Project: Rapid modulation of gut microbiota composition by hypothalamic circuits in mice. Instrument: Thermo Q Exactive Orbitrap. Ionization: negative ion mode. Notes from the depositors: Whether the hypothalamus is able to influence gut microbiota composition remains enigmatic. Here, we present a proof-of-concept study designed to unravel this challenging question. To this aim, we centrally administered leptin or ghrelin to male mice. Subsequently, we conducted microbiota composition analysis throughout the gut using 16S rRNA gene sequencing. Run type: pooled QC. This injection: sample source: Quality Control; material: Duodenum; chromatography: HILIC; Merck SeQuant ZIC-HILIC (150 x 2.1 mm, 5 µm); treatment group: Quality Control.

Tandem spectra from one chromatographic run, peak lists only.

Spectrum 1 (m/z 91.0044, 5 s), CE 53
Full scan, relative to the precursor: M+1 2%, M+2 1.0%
67.388[100]
78.290[96]
63.827[91]
81.808[91]
64.267[87]
85.893[82]
58.049[76]

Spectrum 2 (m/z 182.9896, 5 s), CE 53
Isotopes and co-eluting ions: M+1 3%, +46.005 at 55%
68.996[100]
112.987[25]

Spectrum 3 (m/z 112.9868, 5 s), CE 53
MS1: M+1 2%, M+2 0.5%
68.996[100]
112.987[3]

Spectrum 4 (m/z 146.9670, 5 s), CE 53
61.988[100]

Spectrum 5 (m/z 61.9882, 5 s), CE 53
61.988[100]

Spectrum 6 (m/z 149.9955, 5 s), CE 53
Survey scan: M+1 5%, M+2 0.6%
149.996[100]
106.006[46]
130.457[27]
129.954[23]
58.850[23]
138.201[22]
58.337[19]

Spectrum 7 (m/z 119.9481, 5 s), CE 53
61.988[100]

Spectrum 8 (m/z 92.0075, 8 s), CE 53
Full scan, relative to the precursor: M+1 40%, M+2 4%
70.638[100]

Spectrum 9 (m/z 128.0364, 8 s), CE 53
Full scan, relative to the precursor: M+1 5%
128.037[100]
95.631[14]
116.982[13]
52.393[12]
59.629[11]

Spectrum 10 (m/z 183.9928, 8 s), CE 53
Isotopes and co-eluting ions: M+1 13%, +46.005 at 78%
68.996[100]
69.999[40]
113.991[20]
112.987[11]
83.000[4]
137.168[4]
64.911[4]
70.978[4]
82.080[4]
101.071[4]

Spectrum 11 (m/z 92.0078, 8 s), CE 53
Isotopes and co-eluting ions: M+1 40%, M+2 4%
73.749[100]
55.493[88]

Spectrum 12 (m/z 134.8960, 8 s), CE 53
134.896[100]
99.927[81]
92.026[21]
65.015[15]

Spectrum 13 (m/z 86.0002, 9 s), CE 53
86.000[100]
67.838[8]
55.729[8]
56.581[7]
53.955[7]
52.906[7]

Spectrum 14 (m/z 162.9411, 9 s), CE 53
61.988[100]
116.620[5]
57.197[4]
105.396[4]
52.905[3]
131.451[3]
108.776[3]
52.381[3]

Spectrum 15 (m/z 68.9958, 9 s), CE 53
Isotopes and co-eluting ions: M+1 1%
57.260[100]

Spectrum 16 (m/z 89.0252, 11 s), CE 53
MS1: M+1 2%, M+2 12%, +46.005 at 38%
89.025[100]
83.614[14]
82.486[14]
56.871[13]
61.244[13]

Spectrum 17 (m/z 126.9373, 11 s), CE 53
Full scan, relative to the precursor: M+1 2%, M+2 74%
82.947[100]
97.094[13]
58.929[11]

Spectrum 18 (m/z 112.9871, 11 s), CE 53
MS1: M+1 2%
68.996[100]
112.987[4]

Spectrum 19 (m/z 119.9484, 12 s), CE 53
61.988[100]
119.949[3]

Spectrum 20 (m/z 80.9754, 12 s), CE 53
54.841[100]
78.256[96]
55.631[91]
65.129[87]
77.525[84]

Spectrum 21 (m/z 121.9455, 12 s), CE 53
61.988[100]
70.624[5]
102.238[4]
62.763[4]
91.991[4]
68.134[4]
85.054[4]

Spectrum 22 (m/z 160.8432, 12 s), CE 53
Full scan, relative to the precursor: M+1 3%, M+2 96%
160.843[100]
116.930[44]
91.991[42]
78.881[30]

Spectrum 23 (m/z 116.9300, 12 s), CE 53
99.927[100]
116.930[46]
73.030[13]
91.993[5]
99.010[4]
60.087[3]

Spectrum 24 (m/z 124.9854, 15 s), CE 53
61.988[100]
91.992[5]
76.730[5]
96.961[5]
95.235[4]
71.399[4]
68.122[4]
63.726[4]
50.491[4]

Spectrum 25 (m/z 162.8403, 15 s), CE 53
61.988[100]
162.841[17]
97.375[5]
70.136[4]
53.884[4]
52.464[4]

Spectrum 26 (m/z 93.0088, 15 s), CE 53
93.010[100]
65.015[55]
83.865[25]
65.999[24]

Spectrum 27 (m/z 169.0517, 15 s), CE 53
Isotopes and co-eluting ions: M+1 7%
83.015[100]
169.052[99]
85.030[92]
98.922[60]

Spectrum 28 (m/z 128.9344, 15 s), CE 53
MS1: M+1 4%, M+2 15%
84.944[100]
99.927[74]
112.943[35]
59.203[32]
67.630[30]
67.606[27]

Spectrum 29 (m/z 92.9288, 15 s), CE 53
92.929[100]
65.015[92]
69.917[45]
84.927[41]

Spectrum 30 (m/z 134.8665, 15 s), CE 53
134.867[100]
99.927[99]
92.026[45]
65.015[23]
66.010[20]
103.046[12]

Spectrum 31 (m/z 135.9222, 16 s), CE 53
61.988[100]
91.992[8]

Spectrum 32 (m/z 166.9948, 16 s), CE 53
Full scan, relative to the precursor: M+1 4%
68.996[100]
61.961[28]
66.328[27]
81.145[27]
67.786[25]
57.747[25]
66.235[24]

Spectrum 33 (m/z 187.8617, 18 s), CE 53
61.989[100]
141.869[42]
159.880[34]
91.991[28]
86.120[18]

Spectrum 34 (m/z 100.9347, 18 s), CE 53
51.415[100]
83.758[89]
60.982[82]
62.519[75]
73.824[74]
62.372[70]

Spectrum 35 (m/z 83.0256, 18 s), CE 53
83.026[100]
66.960[18]
58.920[11]

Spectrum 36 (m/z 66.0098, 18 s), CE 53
66.010[100]
58.961[2]
61.054[2]

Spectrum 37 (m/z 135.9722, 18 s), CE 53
61.988[100]
135.972[28]
91.992[20]
78.046[9]
60.980[8]
83.056[8]
100.927[7]

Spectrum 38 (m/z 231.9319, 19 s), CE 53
61.988[100]
99.927[15]
217.115[8]
57.084[8]
214.230[7]
111.124[7]

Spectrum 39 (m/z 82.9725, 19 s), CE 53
53.759[100]
67.340[88]
58.189[88]

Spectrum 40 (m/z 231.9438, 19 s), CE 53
61.988[100]
91.989[12]
99.926[12]
194.066[10]
91.994[8]
118.923[8]
51.930[6]

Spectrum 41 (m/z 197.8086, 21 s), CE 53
61.988[100]
91.989[84]
162.841[82]
91.994[53]
53.898[33]

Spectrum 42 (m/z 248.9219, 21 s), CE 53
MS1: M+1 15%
99.927[100]
177.583[42]
61.988[38]
56.290[34]
195.703[33]
201.125[32]
99.448[32]

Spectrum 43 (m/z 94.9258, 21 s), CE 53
91.992[100]
94.926[86]
67.376[56]
50.926[54]

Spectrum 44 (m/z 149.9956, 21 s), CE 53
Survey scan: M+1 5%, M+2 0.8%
91.990[100]
93.929[60]
92.124[55]
92.893[52]
77.071[51]
73.897[50]

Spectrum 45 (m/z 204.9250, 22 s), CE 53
61.988[100]
61.082[14]
135.105[14]
77.957[12]
60.977[11]

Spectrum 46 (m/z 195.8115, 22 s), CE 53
160.843[100]
195.812[30]
97.827[28]
64.226[27]
70.336[26]
59.505[25]
89.776[24]
183.315[23]
92.793[22]
65.522[22]
69.554[21]
71.270[21]

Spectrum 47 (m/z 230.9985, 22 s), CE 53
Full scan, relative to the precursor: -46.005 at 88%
68.996[100]
91.990[37]
101.887[23]
133.907[23]
50.917[19]

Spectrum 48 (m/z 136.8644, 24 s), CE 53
136.864[100]
99.927[68]
82.971[28]
65.998[25]

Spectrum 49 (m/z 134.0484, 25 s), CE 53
134.049[100]
107.038[47]
56.257[38]
105.150[37]
80.497[34]
53.270[33]
55.159[32]
76.680[32]

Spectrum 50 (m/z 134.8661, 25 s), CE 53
134.867[100]
99.927[66]
92.026[50]
65.015[17]
91.994[12]
97.094[9]

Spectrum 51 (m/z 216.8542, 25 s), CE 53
91.989[100]
61.988[90]
91.994[86]
183.032[50]
137.175[50]

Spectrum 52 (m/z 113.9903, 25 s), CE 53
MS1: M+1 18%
68.996[100]
91.989[80]
69.999[58]
97.901[56]

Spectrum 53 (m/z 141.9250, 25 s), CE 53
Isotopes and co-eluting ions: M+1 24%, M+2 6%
99.927[100]
91.993[49]
91.988[40]
61.988[33]

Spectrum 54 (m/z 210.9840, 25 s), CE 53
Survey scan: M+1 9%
91.991[100]
147.906[58]
68.996[52]
205.132[49]
78.908[44]
58.052[40]

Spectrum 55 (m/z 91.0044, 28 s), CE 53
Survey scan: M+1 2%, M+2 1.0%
84.840[100]
84.462[98]
70.227[94]

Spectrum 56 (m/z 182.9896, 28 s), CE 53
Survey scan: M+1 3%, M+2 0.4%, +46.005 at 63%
68.996[100]
112.987[23]

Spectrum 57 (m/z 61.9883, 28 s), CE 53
61.988[100]

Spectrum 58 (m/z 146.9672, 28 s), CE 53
61.988[100]

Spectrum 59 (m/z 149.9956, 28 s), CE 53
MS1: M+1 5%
149.995[100]
106.006[45]
108.175[19]
76.064[18]
53.465[18]
73.759[17]
52.564[17]
54.355[17]
54.276[15]
51.556[15]

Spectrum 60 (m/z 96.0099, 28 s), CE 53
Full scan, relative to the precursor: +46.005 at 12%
68.014[100]
50.003[54]
96.010[51]
80.047[24]

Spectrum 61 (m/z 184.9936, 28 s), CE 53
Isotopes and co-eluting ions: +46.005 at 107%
68.996[100]
91.993[52]
114.992[29]
121.998[25]

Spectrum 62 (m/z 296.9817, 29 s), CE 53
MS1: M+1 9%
68.996[100]
148.922[47]
99.012[42]
98.904[37]

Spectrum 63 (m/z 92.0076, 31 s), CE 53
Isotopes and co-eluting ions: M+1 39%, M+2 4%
62.368[100]
74.259[96]
77.759[93]
86.609[83]
53.148[79]
54.045[78]
59.865[78]

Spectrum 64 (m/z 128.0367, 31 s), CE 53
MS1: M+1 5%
128.037[100]
78.628[12]
110.968[12]
124.962[12]
89.170[12]
113.692[12]
61.287[11]
54.091[9]

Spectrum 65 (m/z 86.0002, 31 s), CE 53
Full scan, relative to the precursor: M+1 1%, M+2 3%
86.000[100]
68.358[10]
79.754[7]
65.505[6]
59.496[6]
51.788[6]
59.738[6]
61.131[6]

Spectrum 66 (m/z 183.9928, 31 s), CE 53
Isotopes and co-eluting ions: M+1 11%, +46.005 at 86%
68.996[100]
69.999[50]
113.990[18]
112.987[11]
91.989[6]
178.157[4]
102.037[4]
153.812[4]
75.951[4]
53.083[3]

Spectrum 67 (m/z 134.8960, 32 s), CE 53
134.896[100]
99.927[69]
92.026[44]
65.015[24]
91.994[15]
63.992[10]
59.032[9]

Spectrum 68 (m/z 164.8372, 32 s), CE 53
164.838[100]
61.988[92]
112.843[48]
76.938[46]

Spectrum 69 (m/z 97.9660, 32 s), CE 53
61.988[100]
85.296[36]
83.750[35]
73.756[35]
66.593[32]

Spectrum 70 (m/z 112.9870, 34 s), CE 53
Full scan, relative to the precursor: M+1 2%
68.996[100]
112.987[5]

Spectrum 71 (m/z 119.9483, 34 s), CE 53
61.988[100]

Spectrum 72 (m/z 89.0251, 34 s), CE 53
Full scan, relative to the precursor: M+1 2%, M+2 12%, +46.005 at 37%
89.025[100]
79.763[10]
82.352[9]
60.067[9]

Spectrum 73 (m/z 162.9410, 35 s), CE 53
61.988[100]
150.039[3]
76.372[3]

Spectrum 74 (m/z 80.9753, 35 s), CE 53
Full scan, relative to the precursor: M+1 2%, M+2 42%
66.854[100]
68.859[98]
65.592[90]
